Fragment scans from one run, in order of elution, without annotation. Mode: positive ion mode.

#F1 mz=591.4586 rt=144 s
59.0635 3
59.0699 1
116.9695 2
195.0211 1
195.0399 1
289.1471 6
311.2252 1
339.2536 10
427.0121 5
513.3401 1
531.2990 1
531.3250 1
533.3498 18
538.4340 1
556.4598 2
573.4535 7
574.3965 4
574.4712 2
591.4602 100

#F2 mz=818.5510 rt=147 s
104.1091 4
184.0733 5
368.0059 1
416.0464 1
487.2732 2
487.2960 1
503.2321 2
507.2895 2
524.3692 17
524.4051 2
525.3711 1
530.3679 1
546.3370 5
546.3593 12
547.3575 4
562.3044 3
562.3265 3
564.3216 2
611.2365 2
624.3700 2
624.4680 1
635.4283 3
698.2335 11
756.3174 7
756.3577 8
757.3453 1
758.2252 2
758.2740 6
758.3123 1
758.3560 9
758.3835 3
760.4978 5
760.5745 9
760.6132 3
787.4874 1
818.5523 100

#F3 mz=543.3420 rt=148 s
104.1082 9
118.9233 1
162.9487 3
165.1297 1
184.0752 2
195.0512 1
240.1034 5
285.2845 1
323.2124 1
341.3047 7
349.1848 1
358.0127 1
447.2323 7
447.2922 2
459.2208 10
472.4055 3
477.2236 1
503.2365 2
503.2567 1
506.3004 2
506.3523 6
506.3715 15
513.8033 6
524.3552 1
524.3827 2
525.4150 2
541.5938 2
541.6260 2
543.3484 100

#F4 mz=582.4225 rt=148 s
104.1080 3
184.0740 13
506.3602 9
524.3724 100
582.4264 10

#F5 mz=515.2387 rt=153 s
59.0622 1
146.8734 2
148.8909 5
217.0199 2
232.9837 28
250.9931 9
264.2433 1
291.2071 1
321.2122 8
515.2418 100

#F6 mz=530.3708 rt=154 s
59.0664 3
104.1081 10
161.0203 5
279.9457 9
336.2310 9
336.2388 7
341.2872 4
471.3085 55
530.3773 100

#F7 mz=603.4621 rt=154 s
238.9973 1
320.1960 2
321.2108 100
339.2214 12
395.1869 2
505.3074 1
543.2438 5
545.4254 2
603.4664 77

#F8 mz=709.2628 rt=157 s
146.8731 2
232.9836 5
324.9075 12
366.9547 2
427.0137 96
445.0235 15
515.2377 2
649.3491 1
651.4360 2
709.2673 100

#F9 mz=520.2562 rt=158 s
129.0114 1
143.0849 1
147.0198 9
175.0249 2
184.0749 5
195.0423 2
231.0851 2
239.1582 3
241.0565 3
254.9813 2
321.0292 36
321.0586 2
377.0923 100
433.1549 32
433.2041 2
447.1633 2
459.2333 2
467.3898 4
485.4068 2
503.2333 85
503.2877 2
503.3264 4
503.4105 8
503.4376 2
520.2607 21

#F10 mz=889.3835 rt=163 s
59.0623 6
195.0363 28
253.0889 100
659.2936 2
695.3586 32
831.3207 2
889.3931 27

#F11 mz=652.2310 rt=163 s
59.0610 11
133.0886 6
184.0754 100
185.0724 7

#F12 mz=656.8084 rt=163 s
337.0301 3
338.0255 2
339.0306 1
393.0908 2
394.0884 2
395.0998 1
470.1283 2
525.1783 6
526.1879 3
527.1893 8
581.2434 19
582.2427 11
583.2512 39
584.2546 6
637.3067 49
638.3113 6
639.3145 100
640.3152 16
654.3384 7
656.8145 10

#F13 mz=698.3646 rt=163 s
59.0625 3
337.0267 3
394.0915 2
470.1098 3
525.1780 4
526.1654 3
526.1828 4
527.2055 2
581.2534 11
582.2489 30
637.2963 5
637.3249 4
638.3080 100
656.1870 1
659.2880 5
660.2880 2
661.2924 2
698.3630 43

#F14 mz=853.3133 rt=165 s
217.0174 27
657.2054 1
659.2884 65
735.2780 2
793.2445 3
793.3455 1
809.1649 2
850.5844 1
853.3144 100

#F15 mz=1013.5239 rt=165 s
100.1112 3
376.3204 2
377.3108 2
377.3416 3
525.1665 3
525.1888 2
581.2366 12
581.2684 7
582.2397 1
637.3076 100
637.3627 2
638.3007 7
638.3333 1
654.3353 20
659.3015 3
660.2913 1
695.3587 6
695.3906 1
735.2657 1
736.2839 1
736.4105 80
737.3881 4
737.4385 3
893.2664 10
893.3073 7
911.2790 5
953.2559 2
953.3262 1
953.5208 2
953.5522 2
974.4669 1
974.9174 17
974.9547 3
975.4584 1
1013.5151 25

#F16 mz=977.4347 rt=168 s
59.0647 2
341.1114 22
341.1376 4
341.1989 2
341.2706 8
619.4897 8
635.4493 11
649.1752 8
659.2067 8
659.2849 100
659.3051 22
659.3322 17
660.3007 7
661.2792 11
695.3661 14
695.3931 9
696.3698 17
873.2117 10
915.3759 3
917.4117 13
917.4373 3
977.4255 70

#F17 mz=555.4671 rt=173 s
59.0628 22
195.0356 1
207.0350 1
208.0319 1
223.0637 4
224.0689 4
266.9996 3
268.0008 3
281.0529 3
282.0529 4
355.0722 6
356.0681 11
371.1006 7
372.1031 18
390.9980 1
495.2203 1
495.3243 1
497.2875 1
538.1552 1
538.4453 1
555.4722 100

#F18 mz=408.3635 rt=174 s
57.0729 4
59.0632 8
71.0902 3
89.0599 17
116.9688 3
121.0280 4
133.0872 10
149.0224 54
151.0953 7
167.0331 9
167.0491 2
177.1144 5
195.0342 7
195.1232 67
207.0288 6
214.1564 3
250.1813 5
251.0465 13
251.0691 4
279.1584 9
304.0477 5
309.0412 24
331.0323 6
347.3118 4
348.2263 7
366.1925 4
373.2579 5
373.3073 7
373.3239 4
390.3069 3
390.9875 3
391.2159 18
391.2694 9
391.2918 9
391.3419 100
408.3598 62

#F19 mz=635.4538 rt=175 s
59.0629 2
184.0761 1
337.2050 2
355.2165 13
373.2193 1
503.4326 1
575.2953 1
575.3685 1
599.3143 1
617.4043 1
617.4543 1
618.1746 1
618.4644 1
633.3943 1
635.4588 100

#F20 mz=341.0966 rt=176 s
59.0610 6
59.0653 4
165.0724 2
167.0857 2
229.0429 15
259.0623 10
281.2471 2
341.0979 100

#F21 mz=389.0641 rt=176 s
116.9674 28
134.9778 5
152.9875 1
195.0358 100
310.9981 1
329.0067 2
371.0539 25
389.0655 10

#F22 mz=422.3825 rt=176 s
57.0730 4
59.0616 2
71.0884 1
89.0609 7
133.0830 3
133.0943 1
149.0219 3
151.0976 15
195.0347 5
213.2203 4
257.2509 3
258.0189 2
301.2718 8
319.2849 100
321.2145 8
323.6725 2
327.0531 1
405.2553 1
405.3530 23
405.3748 9
422.3853 31

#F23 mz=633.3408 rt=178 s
59.0629 11
195.0375 2
253.0948 1
299.1420 2
337.2099 2
353.1973 2
483.1279 1
498.1359 1
555.1486 1
556.1483 1
616.1843 3
633.3409 100

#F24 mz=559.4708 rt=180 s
59.0628 1
118.0981 2
195.0433 7
279.2330 5
354.9715 1
365.1572 7
376.1093 5
439.1750 10
445.9801 3
500.2990 5
500.3181 8
500.3281 3
500.3542 3
503.1298 3
503.1504 2
541.4900 6
557.3152 7
559.4752 100

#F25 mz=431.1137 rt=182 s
59.0627 1
116.9686 14
134.9794 2
152.9891 3
195.0365 51
237.0844 100
371.1161 1
414.3091 2
431.1201 4

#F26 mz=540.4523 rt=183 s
89.0593 7
95.0896 2
109.1022 2
133.0876 8
153.1270 2
163.1433 2
177.1042 2
177.1161 3
195.0375 1
207.1746 3
219.1741 2
219.2106 3
233.1896 2
237.1845 3
237.2057 2
251.2017 16
251.2257 3
255.2268 1
270.2458 2
327.1967 23
327.2169 6
331.3450 2
343.3104 2
371.3486 2
387.3282 4
409.3828 2
459.4235 9
469.4048 8
477.4202 2
487.4037 8
487.4281 6
505.4214 51
523.3104 2
523.4338 38
538.7321 3
540.4475 100

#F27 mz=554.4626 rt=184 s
73.0478 3
89.0593 1
133.0854 3
147.0664 1
177.1120 1
191.0059 1
207.0337 11
223.0631 26
225.0436 2
265.0194 2
266.9994 22
268.9834 3
281.0524 26
285.0076 3
297.0841 7
299.0651 3
299.2976 1
315.0882 3
327.2032 1
341.0174 5
355.0689 84
371.1011 100
415.0356 1
429.0842 2
445.1134 1
445.1334 2
449.3727 1
503.1005 1
519.1376 5
537.1475 6
537.4298 21
554.4659 51

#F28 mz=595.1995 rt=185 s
59.0626 34
256.9718 5
279.2295 6
280.2364 5
306.2591 3
307.2676 3
315.2702 7
317.2117 5
319.1966 5
320.1630 3
372.3624 10
401.1881 17
404.3625 2
406.3559 7
406.3857 2
414.9485 5
418.3522 3
430.9873 3
437.3805 5
448.3538 6
449.3638 3
490.8881 4
515.3760 4
524.4478 17
524.4713 4
541.4380 5
541.4512 10
542.4612 25
559.4785 19
559.5087 3
560.4766 92
577.4962 16
578.4615 3
578.4896 45
578.5249 9
595.2008 100

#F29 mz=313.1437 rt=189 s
59.0626 13
91.0544 70
118.0808 4
118.0911 12
149.0229 100
173.0922 9
205.0845 20
205.1073 10
313.1430 26

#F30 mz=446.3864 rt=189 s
59.0622 43
60.0639 19
109.1037 10
155.1435 3
165.0925 9
179.1388 6
194.9324 3
281.2434 12
299.2576 8
317.2739 12
411.3550 7
411.3693 9
429.3607 10
446.3879 100

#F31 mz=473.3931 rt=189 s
59.0622 12
70.0627 4
88.0753 56
88.0856 14
116.9673 5
195.0374 100
237.0826 47
244.1933 12
279.0895 66

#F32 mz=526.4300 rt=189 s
89.0593 14
117.1055 4
133.0779 3
133.0854 12
177.1205 1
184.0744 5
221.1380 4
283.1733 3
327.1960 50
509.4114 24
526.4309 100

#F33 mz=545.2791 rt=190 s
91.0541 4
144.9478 5
152.9792 4
152.9860 6
165.0250 3
165.0323 4
183.0425 9
229.0038 53
240.0838 15
272.0557 11
361.1041 6
365.1536 6
379.0993 14
397.0226 1
435.1640 100
440.9292 8
545.2794 28

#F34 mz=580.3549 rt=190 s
59.0626 2
116.9695 9
116.9809 1
134.9792 3
135.1404 1
152.9931 3
195.0361 100
195.0832 2
392.3570 4
520.0670 5
539.2230 3
562.4583 4
562.4797 4
562.4938 1
580.3602 44

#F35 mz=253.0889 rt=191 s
59.0627 38
88.9371 5
92.9329 1
114.9516 4
116.9683 86
134.9797 7
152.9904 2
195.0362 100
253.0873 11

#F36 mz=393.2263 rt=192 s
59.0621 4
115.0722 2
116.9684 3
149.0239 11
150.0262 2
195.0349 10
199.1194 2
209.1282 7
217.0199 3
253.0926 6
275.1820 4
286.9837 2
292.1967 6
293.1903 5
302.1883 5
333.0424 1
352.3211 5
357.3474 2
376.2596 100

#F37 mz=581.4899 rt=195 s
59.0622 17
59.0692 3
116.9644 5
184.0695 1
195.0359 19
219.1886 11
387.1888 5
435.2918 4
461.2498 8
466.3164 8
501.3829 2
505.3123 17
505.3218 10
521.2296 4
521.2714 15
521.3301 4
525.3740 2
546.4849 7
563.4700 4
564.4587 4
564.4922 9
581.4901 100

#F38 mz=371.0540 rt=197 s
59.0627 27
116.9685 39
118.9886 6
129.0806 3
134.9827 17
161.0320 7
184.8534 5
195.0355 100
195.0607 2
268.2645 6
268.9481 13
295.0163 13
310.9853 3
311.0014 3
311.0132 7
329.0108 26
330.2447 22
330.2629 7
353.0531 5
354.3271 5
355.0674 2
355.0847 5

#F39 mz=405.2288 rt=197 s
59.0605 3
109.1163 1
116.9633 4
195.0341 4
289.2668 7
323.2202 28
323.2376 5
327.2906 7
345.2162 33
387.3192 6
405.2345 100

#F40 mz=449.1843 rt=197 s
55.0598 2
59.0626 4
67.0539 1
83.0509 6
97.0131 2
104.9933 13
116.9693 2
117.0109 13
137.0306 1
147.0240 9
159.0235 3
179.0470 3
197.0586 2
210.9925 2
243.0168 34
243.0486 3
255.0041 3
315.2287 3
353.1870 6
356.0627 3
356.0822 6
361.0963 5
367.2833 83
372.0858 7
389.2615 31
393.0858 4
417.1554 7
432.2346 2
449.1847 100

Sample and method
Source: Homo sapiens
Study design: Plasma from patients with treatment-resistant depression undergoing electroconvulsive therapy was profiled by untargeted LC-MS. Samples were taken before the first ECT treatment and about 3 weeks later, before the tenth treatment, to look for biomarkers of treatment response.
Material: blood plasma
Method: QTOF positive mode
Treatment: electroconvulsive therapy
Time: about 3 weeks, before tenth ECT
Clinical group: treatment-resistant depression
Study: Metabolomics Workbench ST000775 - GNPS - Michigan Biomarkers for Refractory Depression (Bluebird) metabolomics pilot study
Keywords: Metabolomics Workbench, ST000775, MS analysis
